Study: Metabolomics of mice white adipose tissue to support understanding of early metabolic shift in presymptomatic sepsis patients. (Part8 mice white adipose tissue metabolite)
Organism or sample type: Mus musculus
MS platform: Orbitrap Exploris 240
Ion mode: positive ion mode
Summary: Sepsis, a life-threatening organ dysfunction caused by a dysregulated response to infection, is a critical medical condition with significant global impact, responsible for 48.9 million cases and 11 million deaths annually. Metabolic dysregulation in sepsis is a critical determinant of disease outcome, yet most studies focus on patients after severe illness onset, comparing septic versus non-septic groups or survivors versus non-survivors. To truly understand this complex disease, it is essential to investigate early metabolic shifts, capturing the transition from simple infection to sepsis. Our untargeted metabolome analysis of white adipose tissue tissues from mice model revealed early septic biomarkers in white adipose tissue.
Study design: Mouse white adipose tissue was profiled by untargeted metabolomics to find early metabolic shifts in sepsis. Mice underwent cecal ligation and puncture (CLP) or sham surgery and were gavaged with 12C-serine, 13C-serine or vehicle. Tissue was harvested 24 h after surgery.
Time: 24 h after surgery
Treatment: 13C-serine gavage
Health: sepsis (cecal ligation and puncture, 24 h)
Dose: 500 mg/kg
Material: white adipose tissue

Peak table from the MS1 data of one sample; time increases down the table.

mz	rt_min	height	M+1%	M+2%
337.272	10.54	7.4e4	-	-
143.107	10.54	6.1e4	-	-
287.149	10.55	8.0e4	-	-
127.075	10.55	6.5e4	-	-
644.494	10.56	3.7e5	34	-
579.362	10.56	8.3e4	-	-
269.174	10.56	6.2e4	-	-
279.232	10.57	1.8e5	-	-
88.022	10.57	6.6e4	-	-
609.881	10.57	6.0e4	-	-
600.468	10.58	4.8e5	32	-
564.359	10.58	9.8e4	-	-
213.185	10.58	9.2e4	-	-
99.080	10.58	7.8e4	-	-
415.211	10.58	7.1e4	-	-
343.296	10.58	6.8e4	-	-
515.262	10.60	3.5e5	34	-
250.086	10.60	2.7e5	-	-
241.216	10.60	2.1e5	-	-
531.237	10.60	1.5e5	-	-
384.194	10.60	1.3e5	-	-
463.343	10.60	1.1e5	-	-
413.324	10.60	1.0e5	-	-
565.855	10.60	8.3e4	-	-
139.075	10.60	7.5e4	-	-
70.073	10.60	6.7e4	-	-
556.442	10.61	5.0e5	-	-
379.238	10.61	4.6e5	33	-
493.281	10.61	3.3e5	29	-
362.211	10.61	1.8e5	-	-
391.341	10.61	1.3e5	-	-
546.355	10.61	1.2e5	-	-
285.279	10.61	9.9e4	-	-
457.400	10.61	9.2e4	-	-
119.086	10.61	9.0e4	-	-
517.778	10.61	8.1e4	-	-
258.243	10.61	6.3e4	-	-
535.336	10.62	9.9e4	-	-
281.912	10.62	8.2e4	-	-
328.321	10.62	7.4e4	-	-
85.101	10.62	7.3e4	-	-
223.206	10.62	7.0e4	-	-
571.428	10.62	6.3e4	-	-
103.050	10.62	6.3e4	-	-
512.416	10.64	5.5e5	-	-
135.080	10.64	1.3e5	-	-
441.330	10.64	1.0e5	-	-
163.075	10.64	8.0e4	-	-
142.123	10.64	7.9e4	-	-
272.258	10.64	7.8e4	-	-
97.101	10.64	7.3e4	-	-
206.988	10.64	6.1e4	-	-
194.115	10.65	6.5e5	-	-
188.128	10.65	2.7e5	-	-
320.279	10.65	2.2e5	-	-
760.464	10.65	1.5e5	-	-
771.476	10.65	1.3e5	75	-
211.206	10.65	1.3e5	-	-
352.246	10.65	1.1e5	-	-
187.133	10.65	9.9e4	-	-
144.102	10.65	7.7e4	-	-
309.241	10.65	7.6e4	-	-
336.311	10.65	7.2e4	-	-
67.054	10.65	7.0e4	-	-
174.962	10.65	6.4e4	-	-
468.389	10.66	5.3e5	-	-
341.209	10.66	3.2e5	-	-
173.117	10.66	2.2e5	-	-
361.307	10.66	1.3e5	-	-
115.039	10.66	1.3e5	-	-
93.070	10.66	7.6e4	-	-
440.267	10.66	6.8e4	-	-
210.110	10.66	6.7e4	-	-
89.964	10.66	6.3e4	-	-
380.337	10.67	1.5e5	-	-
749.463	10.67	1.2e5	107	-
369.428	10.67	9.6e4	-	-
297.279	10.67	9.3e4	-	-
135.102	10.67	8.0e4	-	-
225.185	10.67	7.2e4	-	-
776.573	10.69	9.1e4	-	-
363.311	10.69	8.4e4	-	-
237.185	10.69	7.4e4	-	-
732.547	10.70	1.7e5	-	-
257.247	10.70	7.9e4	-	-
199.126	10.70	7.7e4	-	-
187.096	10.70	7.1e4	-	-
326.147	10.70	6.5e4	-	-
727.450	10.71	2.2e5	79	-
261.221	10.71	1.8e5	-	-
559.289	10.71	1.3e5	-	-
528.768	10.71	7.9e4	-	-
401.338	10.72	1.9e5	-	-
457.350	10.72	1.2e5	-	-
512.795	10.72	8.9e4	-	-
716.437	10.72	8.7e4	-	-
267.231	10.72	7.3e4	-	-
705.437	10.73	2.7e5	89	-
543.842	10.73	8.2e4	-	-
135.117	10.73	8.1e4	-	-
